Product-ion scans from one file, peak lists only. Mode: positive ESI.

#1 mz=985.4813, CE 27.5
400.1531 ... 3%; 423.1447 ... 3%; 437.1629 ... 5%; 451.1862 ... 3%; 480.1835 ... 3%; 483.1685 ... 5%; 493.1910 ... 6%; 495.1667 ... 5%; 508.1741 ... 3%; 511.1555 ... 6%; 512.1677 ... 4%; 521.1848 ... 6%; 522.1472 ... 5%; 539.1925 ... 6%; 553.2094 ... 12%; 571.2189 ... 9%; 581.2039 ... 41%; 599.2142 ... 7%; 613.2305 ... 12%; 622.2311 ... 4%; 631.2433 ... 4%; 641.2247 ... 100%; 642.2250 ... 4%; 658.2271 ... 8%; 659.2350 ... 28%; 939.4771 ... 6%

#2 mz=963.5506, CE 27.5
225.0799 ... 6%; 237.0798 ... 5%; 243.0907 ... 4%; 253.1112 ... 8%; 329.1422 ... 26%; 347.1529 ... 86%; 365.1636 ... 40%; 370.1692 ... 5%; 388.1793 ... 6%; 637.3411 ... 7%; 655.3516 ... 100%

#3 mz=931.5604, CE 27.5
199.0641 ... 6%; 217.0747 ... 5%; 237.0435 ... 4%; 280.0983 ... 4%; 331.1577 ... 36%; 347.1534 ... 5%; 349.1685 ... 100%; 372.1845 ... 15%; 623.3618 ... 65%; 639.3566 ... 41%

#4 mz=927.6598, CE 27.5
128.9861 ... 3%; 317.1786 ... 43%; 335.1893 ... 100%; 353.2000 ... 26%; 358.2054 ... 19%; 376.2157 ... 5%; 595.4036 ... 39%; 613.4136 ... 13%; 631.4257 ... 4%

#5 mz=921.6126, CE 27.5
110.9756 ... 6%; 128.9861 ... 6%; 263.0956 ... 4%; 315.1629 ... 57%; 333.1736 ... 100%; 351.1842 ... 45%; 356.1898 ... 13%; 374.2003 ... 8%; 591.3720 ... 16%; 609.3828 ... 13%; 627.3924 ... 9%

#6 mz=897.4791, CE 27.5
69.9903 ... 5%; 81.0706 ... 2%; 433.2384 ... 4%; 445.2027 ... 4%; 455.1884 ... 2%; 459.2171 ... 35%; 460.2227 ... 9%; 461.2345 ... 4%; 469.2054 ... 4%; 483.2166 ... 17%; 484.2282 ... 6%; 485.2346 ... 2%; 519.2374 ... 9%; 531.2411 ... 4%; 546.2638 ... 3%; 547.2696 ... 28%; 574.2603 ... 4%; 591.2614 ... 2%; 606.2836 ... 75%; 607.2858 ... 6%; 630.2814 ... 8%; 837.4575 ... 3%; 897.4798 ... 100%

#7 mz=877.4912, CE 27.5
61.0293 ... 4%; 67.0551 ... 6%; 81.0705 ... 3%; 85.0290 ... 5%; 91.0549 ... 4%; 93.0704 ... 5%; 109.1016 ... 5%; 184.0739 ... 4%; 243.0848 ... 4%; 413.1782 ... 10%; 525.2332 ... 5%; 535.2884 ... 10%; 707.3976 ... 100%; 877.4927 ... 16%

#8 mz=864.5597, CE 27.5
60.0816 ... 6%; 71.0738 ... 4%; 86.0971 ... 34%; 98.9846 ... 3%; 104.1074 ... 4%; 125.0001 ... 22%; 184.0734 ... 100%; 864.5590 ... 3%

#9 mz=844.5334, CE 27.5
60.0816 ... 7%; 71.0738 ... 4%; 86.0971 ... 35%; 98.9846 ... 4%; 104.1075 ... 4%; 125.0000 ... 23%; 184.0734 ... 100%; 844.5326 ... 6%

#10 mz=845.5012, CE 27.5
60.0817 ... 7%; 71.0738 ... 3%; 79.0550 ... 4%; 81.0706 ... 3%; 85.0290 ... 3%; 86.0971 ... 33%; 87.1003 ... 3%; 93.0705 ... 3%; 97.0290 ... 3%; 98.9846 ... 4%; 104.1075 ... 4%; 125.0001 ... 24%; 184.0735 ... 100%; 185.0770 ... 12%; 535.2870 ... 5%; 551.2833 ... 4%; 827.5321 ... 4%; 845.5027 ... 90%

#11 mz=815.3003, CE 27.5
56.9656 ... 5%; 98.9759 ... 7%; 193.0539 ... 4%; 205.0536 ... 6%; 211.0642 ... 4%; 219.0174 ... 6%; 221.0488 ... 3%; 223.0643 ... 30%; 237.0275 ... 5%; 241.0749 ... 8%; 247.0644 ... 10%; 265.0747 ... 15%; 283.0854 ... 12%; 307.0857 ... 4%; 367.1066 ... 35%; 427.1277 ... 100%

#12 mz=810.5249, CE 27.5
57.0698 ... 4%; 67.0541 ... 6%; 71.0727 ... 9%; 79.0538 ... 5%; 81.0695 ... 7%; 86.0959 ... 58%; 91.0536 ... 4%; 93.0694 ... 4%; 95.0849 ... 5%; 125.0001 ... 4%; 146.9819 ... 21%; 184.0734 ... 10%; 627.4592 ... 58%; 751.4512 ... 100%; 752.4520 ... 3%; 810.5250 ... 47%

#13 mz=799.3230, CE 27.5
207.0866 ... 7%; 231.0865 ... 5%; 249.0972 ... 19%; 267.1078 ... 36%; 285.1187 ... 4%; 291.1076 ... 16%; 309.1183 ... 16%; 351.1288 ... 4%; 411.1508 ... 100%

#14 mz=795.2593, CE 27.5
56.9656 ... 12%; 151.0067 ... 10%; 169.0174 ... 13%; 181.0531 ... 3%; 199.0643 ... 21%; 207.0326 ... 5%; 211.0643 ... 7%; 217.0749 ... 20%; 225.0434 ... 38%; 229.0747 ... 6%; 243.0541 ... 75%; 255.0539 ... 22%; 261.0647 ... 29%; 273.0645 ... 100%; 291.0751 ... 6%; 296.0809 ... 6%; 417.1068 ... 82%; 435.1171 ... 4%; 471.1539 ... 26%; 633.2064 ... 17%

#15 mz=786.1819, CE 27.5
56.9656 ... 3%; 98.9758 ... 36%; 110.9756 ... 17%; 116.9862 ... 10%; 128.9860 ... 11%; 140.9860 ... 3%; 143.0015 ... 3%; 146.9966 ... 4%; 158.9966 ... 18%; 170.9965 ... 29%; 177.0071 ... 9%; 182.9965 ... 6%; 189.0071 ... 18%; 201.0071 ... 15%; 219.0176 ... 16%; 237.0281 ... 8%; 243.0175 ... 7%; 261.0282 ... 23%; 264.0026 ... 5%; 279.0387 ... 9%; 282.0131 ... 25%; 291.0389 ... 3%; 300.0239 ... 10%; 321.0492 ... 6%; 441.0916 ... 11%; 444.0660 ... 100%

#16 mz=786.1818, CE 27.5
56.9656 ... 4%; 98.9758 ... 33%; 110.9757 ... 16%; 116.9862 ... 8%; 128.9861 ... 12%; 140.9859 ... 4%; 143.0017 ... 4%; 146.9966 ... 3%; 152.9861 ... 3%; 158.9966 ... 15%; 170.9966 ... 28%; 177.0071 ... 6%; 182.9964 ... 6%; 189.0072 ... 17%; 201.0071 ... 14%; 219.0176 ... 13%; 237.0281 ... 7%; 243.0176 ... 6%; 261.0282 ... 21%; 264.0028 ... 5%; 279.0386 ... 9%; 282.0132 ... 23%; 300.0237 ... 9%; 321.0491 ... 5%; 441.0917 ... 10%; 444.0662 ... 100%

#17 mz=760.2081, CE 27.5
85.0291 ... 5%; 137.0234 ... 21%; 211.0388 ... 3%; 363.0492 ... 3%; 365.0656 ... 21%; 377.0654 ... 23%; 405.0569 ... 4%; 406.0928 ... 21%; 434.0870 ... 100%; 448.1029 ... 6%; 452.0976 ... 24%; 518.1089 ... 3%; 580.1451 ... 4%; 596.1400 ... 8%; 614.1506 ... 10%; 742.1973 ... 12%

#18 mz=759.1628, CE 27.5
56.9655 ... 5%; 84.9603 ... 4%; 98.9758 ... 55%; 110.9756 ... 29%; 116.9861 ... 12%; 128.9860 ... 16%; 140.9859 ... 7%; 143.0016 ... 11%; 146.9965 ... 4%; 152.9859 ... 5%; 158.9965 ... 25%; 161.0123 ... 5%; 170.9965 ... 43%; 177.0071 ... 9%; 182.9965 ... 26%; 189.0070 ... 21%; 201.0070 ... 50%; 213.0073 ... 5%; 219.0177 ... 35%; 231.0175 ... 4%; 237.0282 ... 14%; 243.0176 ... 27%; 261.0282 ... 100%; 273.0286 ... 8%; 279.0387 ... 33%; 291.0385 ... 14%; 321.0492 ... 28%; 333.0500 ... 4%; 351.0603 ... 9%; 381.0705 ... 15%; 399.0811 ... 10%; 417.0470 ... 84%; 435.0577 ... 6%; 441.0916 ... 75%; 501.1126 ... 8%; 723.1879 ... 5%

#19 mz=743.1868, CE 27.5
101.0088 ... 5%; 119.0193 ... 9%; 131.0192 ... 4%; 143.0190 ... 17%; 145.0345 ... 7%; 155.0190 ... 15%; 157.0348 ... 6%; 161.0297 ... 14%; 167.0192 ... 10%; 173.0296 ... 17%; 179.0187 ... 4%; 185.0296 ... 34%; 197.0296 ... 10%; 203.0400 ... 7%; 215.0405 ... 7%; 227.0402 ... 9%; 239.0174 ... 7%; 245.0508 ... 100%; 257.0269 ... 6%; 257.0512 ... 6%; 263.0615 ... 11%; 275.0613 ... 12%; 305.0717 ... 12%; 335.0818 ... 4%; 365.0932 ... 29%; 401.0698 ... 38%; 425.1142 ... 33%; 455.1256 ... 5%; 485.1342 ... 4%

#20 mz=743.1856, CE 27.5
101.0089 ... 7%; 119.0193 ... 9%; 143.0190 ... 17%; 145.0346 ... 5%; 155.0190 ... 17%; 157.0351 ... 5%; 161.0296 ... 13%; 167.0190 ... 12%; 173.0297 ... 16%; 179.0187 ... 3%; 185.0296 ... 35%; 187.0452 ... 3%; 197.0296 ... 13%; 203.0399 ... 7%; 215.0400 ... 7%; 227.0399 ... 9%; 239.0170 ... 6%; 245.0508 ... 100%; 257.0271 ... 5%; 257.0511 ... 6%; 263.0613 ... 11%; 275.0612 ... 12%; 305.0719 ... 13%; 335.0830 ... 5%; 365.0930 ... 33%; 401.0700 ... 40%; 425.1142 ... 36%; 455.1250 ... 5%; 485.1361 ... 4%

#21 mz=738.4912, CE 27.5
60.0816 ... 6%; 86.0971 ... 28%; 125.0001 ... 20%; 184.0734 ... 100%; 688.4545 ... 11%

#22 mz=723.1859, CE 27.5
56.9656 ... 4%; 84.9604 ... 3%; 98.9758 ... 29%; 110.9757 ... 12%; 116.9862 ... 9%; 128.9861 ... 10%; 140.9858 ... 4%; 143.0017 ... 10%; 146.9964 ... 4%; 158.9965 ... 14%; 161.0122 ... 6%; 170.9966 ... 16%; 177.0072 ... 8%; 182.9966 ... 15%; 189.0072 ... 11%; 201.0071 ... 43%; 213.0070 ... 4%; 219.0177 ... 29%; 231.0182 ... 4%; 237.0282 ... 12%; 243.0178 ... 18%; 261.0282 ... 78%; 273.0282 ... 6%; 279.0389 ... 31%; 291.0387 ... 12%; 321.0495 ... 27%; 333.0490 ... 3%; 351.0599 ... 8%; 381.0712 ... 23%; 399.0812 ... 14%; 441.0918 ... 100%

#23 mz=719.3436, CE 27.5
225.1378 ... 3%; 433.2003 ... 5%; 447.2186 ... 10%; 475.2129 ... 26%; 476.2201 ... 6%; 503.2051 ... 4%; 535.2333 ... 18%; 561.2493 ... 5%; 562.2555 ... 5%; 563.2684 ... 3%; 621.2697 ... 8%; 622.2783 ... 100%; 623.2851 ... 4%; 719.3430 ... 5%

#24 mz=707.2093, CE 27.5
101.0087 ... 5%; 119.0191 ... 8%; 131.0189 ... 5%; 143.0190 ... 20%; 145.0347 ... 7%; 155.0189 ... 11%; 157.0346 ... 4%; 161.0296 ... 13%; 167.0188 ... 9%; 173.0296 ... 15%; 179.0179 ... 3%; 185.0295 ... 33%; 197.0295 ... 12%; 203.0400 ... 10%; 215.0402 ... 7%; 227.0400 ... 8%; 245.0507 ... 100%; 257.0510 ... 5%; 263.0613 ... 12%; 275.0611 ... 12%; 305.0715 ... 12%; 335.0822 ... 4%; 365.0929 ... 39%; 425.1140 ... 41%

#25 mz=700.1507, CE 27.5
97.0654 ... 3%; 127.0393 ... 3%; 137.0235 ... 21%; 211.0392 ... 3%; 250.1438 ... 3%; 365.0657 ... 20%; 377.0656 ... 22%; 405.0597 ... 4%; 406.0929 ... 17%; 434.0872 ... 100%; 452.0977 ... 21%; 682.1403 ... 17%

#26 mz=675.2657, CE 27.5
399.1465 ... 3%; 412.1521 ... 4%; 413.1609 ... 15%; 414.1709 ... 14%; 426.1672 ... 4%; 427.1773 ... 15%; 428.1844 ... 22%; 441.1967 ... 12%; 442.1988 ... 20%; 443.2097 ... 7%; 469.1870 ... 31%; 470.1900 ... 16%; 472.1727 ... 4%; 473.1806 ... 7%; 474.1827 ... 4%; 486.1862 ... 3%; 501.2111 ... 4%; 513.1779 ... 22%; 514.1801 ... 19%; 525.2125 ... 6%; 557.2397 ... 100%; 558.2430 ... 5%; 588.2576 ... 24%; 615.2448 ... 14%; 616.2477 ... 52%; 643.2394 ... 53%; 644.2395 ... 3%; 675.2660 ... 9%

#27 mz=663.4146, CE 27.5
56.9651 ... 26%; 171.0329 ... 3%; 185.0485 ... 6%; 199.0641 ... 12%; 203.0590 ... 4%; 211.0642 ... 4%; 213.0798 ... 9%; 217.0748 ... 10%; 225.0799 ... 7%; 227.0955 ... 4%; 231.0901 ... 7%; 237.0795 ... 7%; 239.0957 ... 5%; 241.1108 ... 4%; 243.0910 ... 4%; 249.0790 ... 4%; 251.0952 ... 11%; 255.0906 ... 32%; 267.0905 ... 30%; 269.1061 ... 49%; 273.1008 ... 13%; 278.1066 ... 3%; 285.1010 ... 31%; 287.1162 ... 11%; 292.1215 ... 5%; 308.1165 ... 3%; 333.1736 ... 26%; 351.1842 ... 83%; 369.1949 ... 100%; 374.2009 ... 7%; 392.2107 ... 17%; 563.3247 ... 6%; 663.4142 ... 50%

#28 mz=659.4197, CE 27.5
56.9652 ... 17%; 110.9757 ... 7%; 128.9861 ... 6%; 317.1787 ... 40%; 335.1893 ... 100%; 353.2000 ... 20%; 358.2054 ... 15%; 543.3358 ... 5%; 561.3474 ... 4%; 641.4091 ... 11%; 659.4196 ... 30%

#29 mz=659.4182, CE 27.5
56.9657 ... 20%; 189.0802 ... 3%; 237.0798 ... 4%; 333.1734 ... 47%; 351.1843 ... 100%; 352.1891 ... 4%; 355.1776 ... 4%; 369.1948 ... 20%; 374.2003 ... 22%; 641.4084 ... 15%; 659.4161 ... 27%

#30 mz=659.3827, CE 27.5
56.9656 ... 24%; 67.0551 ... 4%; 79.0549 ... 4%; 81.0707 ... 5%; 91.0547 ... 4%; 97.9681 ... 5%; 110.9756 ... 4%; 128.9862 ... 7%; 185.0493 ... 4%; 199.0645 ... 5%; 203.0593 ... 4%; 213.0799 ... 5%; 217.0744 ... 4%; 223.1008 ... 5%; 239.0957 ... 8%; 241.1111 ... 51%; 242.0823 ... 5%; 257.1067 ... 4%; 259.1219 ... 41%; 264.1269 ... 6%; 267.0904 ... 5%; 269.1057 ... 8%; 280.0975 ... 4%; 297.1008 ... 7%; 298.1093 ... 6%; 316.1191 ... 4%; 331.1577 ... 18%; 347.1527 ... 6%; 349.1685 ... 98%; 351.2030 ... 5%; 365.1638 ... 7%; 367.1792 ... 100%; 372.1836 ... 5%; 385.1908 ... 4%; 390.1953 ... 27%; 659.3823 ... 73%

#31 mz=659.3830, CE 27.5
56.9656 ... 36%; 71.9526 ... 4%; 110.9757 ... 5%; 128.9858 ... 4%; 171.0328 ... 6%; 185.0484 ... 8%; 189.0426 ... 4%; 195.0693 ... 4%; 199.0642 ... 15%; 203.0591 ... 6%; 211.0644 ... 4%; 213.0796 ... 15%; 217.0742 ... 8%; 225.0798 ... 8%; 227.0959 ... 4%; 231.0903 ... 8%; 237.0795 ... 6%; 239.0955 ... 6%; 243.0910 ... 4%; 249.0797 ... 7%; 251.0954 ... 14%; 255.0904 ... 30%; 267.0904 ... 48%; 269.1061 ... 67%; 273.1004 ... 12%; 285.1010 ... 42%; 287.1164 ... 15%; 292.1222 ... 5%; 308.1164 ... 4%; 331.1581 ... 15%; 349.1685 ... 55%; 367.1791 ... 100%; 385.1883 ... 5%; 390.1950 ... 12%; 561.3099 ... 9%; 659.3829 ... 57%

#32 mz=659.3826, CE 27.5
56.9657 ... 33%; 71.9526 ... 4%; 110.9754 ... 4%; 153.0225 ... 4%; 167.0381 ... 3%; 171.0329 ... 6%; 185.0485 ... 8%; 195.0695 ... 5%; 199.0642 ... 11%; 203.0584 ... 4%; 211.0639 ... 3%; 213.0798 ... 24%; 217.0746 ... 7%; 225.0796 ... 9%; 227.0953 ... 4%; 231.0903 ... 16%; 237.0797 ... 6%; 239.0956 ... 7%; 243.0901 ... 3%; 249.0800 ... 6%; 251.0954 ... 23%; 255.0904 ... 26%; 267.0904 ... 37%; 269.1060 ... 100%; 273.1009 ... 9%; 285.1008 ... 35%; 287.1165 ... 24%; 292.1223 ... 9%; 331.1580 ... 11%; 349.1685 ... 34%; 367.1793 ... 86%; 385.1893 ... 7%; 390.1948 ... 10%; 463.2366 ... 5%; 561.3106 ... 15%; 659.3829 ... 62%

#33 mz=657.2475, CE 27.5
441.1920 ... 4%; 463.1688 ... 4%; 477.1814 ... 4%; 493.1779 ... 6%; 519.1973 ... 10%; 520.1651 ... 3%; 537.2080 ... 4%; 551.2219 ... 6%; 579.2164 ... 33%; 607.2108 ... 13%; 639.2366 ... 100%; 657.2474 ... 45%

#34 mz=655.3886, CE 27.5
56.9657 ... 17%; 57.0708 ... 6%; 71.0863 ... 5%; 81.0706 ... 4%; 95.0861 ... 4%; 189.0798 ... 3%; 237.0801 ... 3%; 239.2371 ... 4%; 313.2737 ... 12%; 333.1735 ... 42%; 347.1721 ... 16%; 351.1843 ... 100%; 369.1951 ... 19%; 374.2006 ... 18%; 655.3862 ... 34%

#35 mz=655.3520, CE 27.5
56.9656 ... 31%; 69.0706 ... 6%; 71.9527 ... 3%; 110.9756 ... 3%; 128.9858 ... 3%; 171.0330 ... 5%; 181.0529 ... 4%; 185.0487 ... 3%; 199.0641 ... 31%; 211.0646 ... 5%; 217.0541 ... 3%; 217.0745 ... 30%; 222.0808 ... 3%; 223.0637 ... 4%; 227.0954 ... 16%; 229.0740 ... 3%; 241.0744 ... 4%; 245.1062 ... 12%; 253.0745 ... 6%; 253.1107 ... 10%; 255.0902 ... 7%; 265.0755 ... 11%; 271.0891 ... 3%; 273.1013 ... 3%; 279.0902 ... 8%; 283.0853 ... 19%; 297.1009 ... 11%; 303.1635 ... 3%; 321.1728 ... 4%; 329.1421 ... 6%; 345.2036 ... 3%; 347.1529 ... 26%; 365.1636 ... 69%; 383.1756 ... 5%; 388.1794 ... 15%; 655.3505 ... 100%

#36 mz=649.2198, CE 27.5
56.9657 ... 22%; 84.9603 ... 18%; 98.9758 ... 17%; 110.9757 ... 4%; 116.9863 ... 7%; 124.9911 ... 6%; 128.9861 ... 4%; 140.9861 ... 4%; 143.0017 ... 12%; 144.9808 ... 5%; 161.0124 ... 8%; 162.9917 ... 4%; 180.9480 ... 4%; 182.9967 ... 8%; 198.9580 ... 5%; 201.0072 ... 9%; 217.0746 ... 3%; 240.9684 ... 4%; 246.9588 ... 6%; 251.0950 ... 7%; 255.0906 ... 12%; 264.9689 ... 14%; 267.0905 ... 12%; 269.1060 ... 32%; 273.1003 ... 5%; 282.9795 ... 17%; 285.1007 ... 12%; 287.1165 ... 9%; 300.9905 ... 9%; 331.1579 ... 9%; 349.1684 ... 14%; 537.1308 ... 8%; 551.1470 ... 32%; 567.1411 ... 8%; 631.2081 ... 6%; 649.2200 ... 100%

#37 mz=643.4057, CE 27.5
77.0091 ... 7%; 183.0868 ... 5%; 187.0819 ... 4%; 201.0973 ... 12%; 215.1136 ... 5%; 219.1074 ... 4%; 223.1180 ... 4%; 227.1125 ... 3%; 239.1129 ... 11%; 241.1290 ... 4%; 251.1128 ... 20%; 253.1286 ... 13%; 257.1231 ... 13%; 263.1139 ... 4%; 267.1083 ... 7%; 269.1235 ... 30%; 271.1384 ... 5%; 315.1804 ... 16%; 333.2018 ... 100%; 351.2016 ... 55%; 374.2167 ... 5%; 447.2586 ... 10%; 545.3325 ... 5%; 643.4064 ... 8%

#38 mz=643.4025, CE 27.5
77.0091 ... 7%; 79.0548 ... 4%; 95.0195 ... 4%; 105.0701 ... 3%; 201.0970 ... 9%; 227.1125 ... 5%; 239.1129 ... 10%; 245.1224 ... 4%; 253.1287 ... 3%; 257.1230 ... 11%; 261.1332 ... 4%; 315.1803 ... 31%; 333.1913 ... 100%; 351.2016 ... 50%; 356.2070 ... 11%; 374.2179 ... 8%

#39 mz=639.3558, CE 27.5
56.9647 ... 7%; 128.9844 ... 3%; 171.0332 ... 4%; 185.0492 ... 5%; 199.0644 ... 6%; 203.0592 ... 3%; 217.0752 ... 5%; 237.0432 ... 4%; 280.0965 ... 3%; 329.1427 ... 3%; 331.1566 ... 24%; 331.1862 ... 17%; 347.1552 ... 16%; 349.1678 ... 100%; 365.1681 ... 8%; 372.1843 ... 12%; 639.3574 ... 46%

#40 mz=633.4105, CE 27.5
62.9826 ... 7%; 269.1127 ... 4%; 321.1808 ... 7%; 339.1909 ... 100%; 597.3775 ... 4%

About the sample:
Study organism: Boehmeria nivea
Acquired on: Q Exactive
Dataset: Reference metabolome of Boehmeria nivea, several tissues, redundant spectra removed
